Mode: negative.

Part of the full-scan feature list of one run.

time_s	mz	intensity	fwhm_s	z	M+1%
1009	913.649	8.1e1	8	-	-
1009	877.653	4.1e1	4	-	-
1009	991.696	2.5e1	7	-	-
1009	735.546	5.6e1	5	-	-
1009	977.679	3.8e1	6	-	-
1009	869.618	3.3e1	8	-	-
1009	788.597	2.9e1	5	-	-
1009	713.180	2.3e1	6	-	-
1009	542.429	2.3e1	10	-	-
1009	1091.690	2.1e1	5	-	-
1009	321.214	1.9e1	8	-	-
1010	789.563	8.3e1	7	-	-
1010	541.422	4.1e1	9	-	-
1010	821.583	3.9e1	5	-	-
1010	927.669	3.7e1	7	-	-
1010	993.689	3.7e1	4	-	-
1010	497.337	3.5e1	5	-	-
1010	828.595	3.1e1	12	-	-
1010	1006.704	2.9e1	5	-	-
1010	628.437	2.9e1	2	-	-
1010	924.637	8.0e1	5	1	89
1010	719.553	6.2e1	8	-	-
1010	694.533	3.3e1	7	-	-
1010	728.525	3.3e1	7	-	-
1010	880.612	2.3e1	2	-	-
1010	492.109	1.9e1	3	-	-
1010	264.174	1.8e1	6	-	-
1011	846.617	9.3e1	20	-	-
1011	655.499	8.7e1	5	1	60
1011	876.678	8.5e1	6	-	-
1011	768.628	6.8e1	4	-	-
1011	479.320	5.4e1	7	-	-
1011	672.512	4.9e1	7	-	-
1011	773.593	4.6e1	5	-	-
1011	557.370	4.3e1	4	-	-
1011	453.325	4.2e1	8	-	-
1011	482.338	4.1e1	4	-	-
1011	709.544	3.8e1	5	-	-
1011	949.667	3.4e1	12	-	-
1011	972.661	3.2e1	6	1	97
